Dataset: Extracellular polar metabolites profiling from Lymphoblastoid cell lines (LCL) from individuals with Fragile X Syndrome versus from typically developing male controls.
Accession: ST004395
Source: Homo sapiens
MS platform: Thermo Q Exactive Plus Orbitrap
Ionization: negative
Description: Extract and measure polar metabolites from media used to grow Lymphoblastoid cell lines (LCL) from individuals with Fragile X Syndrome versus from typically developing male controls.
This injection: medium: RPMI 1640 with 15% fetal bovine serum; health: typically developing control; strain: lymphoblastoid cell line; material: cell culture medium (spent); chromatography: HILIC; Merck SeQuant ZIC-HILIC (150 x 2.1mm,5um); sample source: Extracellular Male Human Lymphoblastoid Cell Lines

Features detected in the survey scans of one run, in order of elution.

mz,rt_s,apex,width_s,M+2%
238.128,352,7.2e4,17,-
112.998,352,6.9e4,7,-
139.014,352,5.7e4,6,-
301.042,352,4.9e4,16,-
116.070,353,3.4e5,18,-
212.057,353,8.2e4,9,-
265.964,353,5.3e4,3,-
140.071,353,4.8e4,14,-
302.001,354,1.8e5,11,5
295.055,354,6.7e4,10,-
354.107,355,1.6e5,7,-
229.008,355,1.2e5,9,-
130.082,355,1.2e5,9,-
162.892,355,9.8e4,86,-
176.071,355,7.5e4,17,-
116.920,355,7.3e4,10,-
135.894,355,7.3e4,14,-
186.022,355,5.9e4,6,-
108.032,355,5.9e4,7,-
239.059,356,2.7e5,14,4
117.019,356,1.6e5,6,-
151.050,356,1.3e5,11,-
299.068,356,1.1e5,6,-
193.072,356,1.0e5,9,-
277.013,356,7.8e4,14,-
187.072,356,7.6e4,7,-
115.029,356,7.1e4,10,-
168.041,356,6.3e4,6,-
154.061,356,6.1e4,9,-
79.956,356,6.1e4,14,-
226.952,356,6.0e4,12,-
220.083,356,6.0e4,5,-
189.088,356,5.7e4,10,-
215.056,356,4.9e4,9,-
259.018,356,4.6e4,10,-
146.965,358,3.0e5,9,-
116.049,358,1.1e5,13,-
176.001,358,1.0e5,11,-
126.986,358,1.0e5,14,-
247.969,358,7.2e4,9,-
225.064,359,1.8e5,11,-
209.968,359,1.3e5,10,-
233.021,359,9.8e4,10,-
248.972,359,8.5e4,24,-
116.034,359,8.0e4,26,-
132.922,359,6.9e4,23,-
135.044,359,5.8e4,9,-
319.077,359,5.2e4,9,-
429.155,359,4.6e4,10,-
89.050,361,4.7e4,24,-
249.078,361,4.8e4,10,-
129.018,362,2.8e5,17,-
174.016,362,1.2e5,17,-
158.060,362,9.9e4,22,-
144.045,362,9.3e4,26,-
160.892,362,6.9e4,79,-
159.893,362,6.4e4,75,-
265.057,362,6.2e4,10,-
197.045,362,5.1e4,10,-
164.895,362,5.0e4,10,-
99.007,363,1.3e5,20,-
109.076,363,5.5e4,16,-
203.972,363,4.7e4,14,-
288.966,365,3.5e5,15,-
119.034,365,2.8e5,14,-
117.020,365,9.9e4,10,-
221.975,365,9.9e4,17,-
316.890,365,5.2e4,66,-
220.083,365,4.8e4,4,-
71.012,366,2.4e5,20,-
74.992,366,1.1e5,16,-
246.972,366,9.8e4,16,-
205.108,366,6.2e4,20,-
93.044,366,5.8e4,26,-
218.981,366,5.0e4,13,-
184.954,368,1.3e5,16,-
92.994,368,5.2e4,12,-
108.933,368,4.6e4,20,-
256.094,369,1.3e5,20,-
141.066,369,9.7e4,33,-
158.081,369,9.4e4,30,-
231.006,369,5.8e4,30,-
121.040,371,3.5e5,25,-
101.023,371,3.1e5,23,-
190.073,371,2.4e5,12,-
108.055,371,1.8e5,42,-
135.055,371,1.8e5,25,-
150.030,371,1.8e5,17,-
133.059,371,1.8e5,25,-
278.125,371,1.7e5,22,-
188.057,371,1.6e5,22,-
138.030,371,1.6e5,23,-
147.030,371,1.6e5,9,-
164.082,371,1.6e5,22,-
94.003,371,1.6e5,10,-
76.003,371,1.3e5,17,-
142.040,371,1.2e5,32,-
182.046,371,1.2e5,20,-
151.061,371,1.1e5,17,-
176.057,371,1.1e5,19,-
188.093,371,1.0e5,25,-
135.019,371,1.0e5,20,-
115.014,371,9.8e4,13,-
223.073,371,9.6e4,3,-
137.046,371,8.7e4,20,-
154.061,371,8.5e4,9,-
170.046,371,8.5e4,32,-
104.024,371,7.7e4,10,-
94.040,371,7.2e4,10,-
79.029,371,7.2e4,20,-
225.024,371,7.2e4,16,-
230.068,371,7.0e4,4,-
100.003,371,7.0e4,12,-
117.045,371,7.0e4,22,-
97.003,371,6.9e4,14,-
119.043,371,6.8e4,6,-
136.014,371,6.6e4,29,-
227.067,371,6.6e4,17,-
106.036,371,6.4e4,9,-
123.030,371,6.4e4,4,-
219.088,371,6.4e4,9,-
149.082,371,6.2e4,9,-
164.065,371,5.8e4,10,-
189.089,371,5.1e4,7,-
124.039,371,4.9e4,29,-
187.081,371,4.6e4,12,-
242.078,372,1.0e5,14,-
115.943,372,6.9e4,16,-
167.057,372,6.2e4,68,-
202.939,372,5.0e4,9,-
126.055,372,4.9e4,36,-
170.996,374,2.1e5,19,-
226.083,374,1.9e5,20,-
136.998,374,5.8e4,14,-
90.922,375,1.2e5,81,-
283.078,375,1.0e5,19,-
215.067,375,9.3e4,23,-
158.949,375,5.5e4,13,-
219.175,375,5.3e4,7,-
89.020,376,1.0e5,16,-
90.932,378,2.6e5,36,-
138.019,378,5.5e4,10,-
180.033,379,3.3e5,17,-
178.902,379,2.7e5,82,-
139.014,379,7.3e4,59,-
265.044,379,6.4e4,13,-
176.071,379,6.2e4,52,-
172.062,381,4.1e5,10,-
173.046,381,3.5e5,22,-
173.082,381,3.2e5,17,-
213.089,381,3.1e5,20,-
146.035,381,2.9e5,22,-
119.024,381,2.7e5,22,-
119.060,381,2.5e5,17,-
214.073,381,2.4e5,19,-
185.082,381,2.4e5,22,-
156.056,381,2.4e5,7,-
196.062,381,2.3e5,22,-
183.067,381,2.3e5,22,-
201.077,381,2.3e5,7,-
184.062,381,2.2e5,23,-
228.089,381,1.9e5,16,-
117.020,381,1.9e5,9,-
174.066,381,1.8e5,12,-
237.089,381,1.7e5,9,-
162.077,381,1.7e5,22,-
203.093,381,1.5e5,36,-
158.071,381,1.5e5,17,-
166.061,381,1.5e5,36,-
155.035,381,1.5e5,10,-
204.089,381,1.4e5,16,-
199.073,381,1.3e5,22,-
229.084,381,1.3e5,3,-
115.029,381,1.2e5,6,-
199.062,381,1.1e5,22,-
172.051,381,1.1e5,7,-
143.035,381,1.0e5,22,-
259.130,381,1.0e5,22,-
215.093,381,9.9e4,7,-
267.100,381,9.9e4,3,-
212.057,381,9.3e4,9,-
201.089,381,8.7e4,17,-
158.054,381,8.7e4,17,-
180.077,381,7.8e4,23,-
108.032,381,7.5e4,20,-
269.116,381,7.5e4,4,-
218.068,381,7.4e4,20,-
147.055,381,7.3e4,22,-
197.082,381,7.1e4,25,-
160.070,381,7.1e4,16,-
207.088,381,7.0e4,7,-
222.078,381,6.6e4,6,-
95.060,381,6.5e4,7,-
215.057,381,6.4e4,13,-
144.019,381,6.1e4,20,-
108.044,381,5.6e4,36,-
190.061,381,5.5e4,16,-
119.043,381,5.5e4,9,-
271.095,381,5.5e4,6,-
240.100,381,5.4e4,4,-
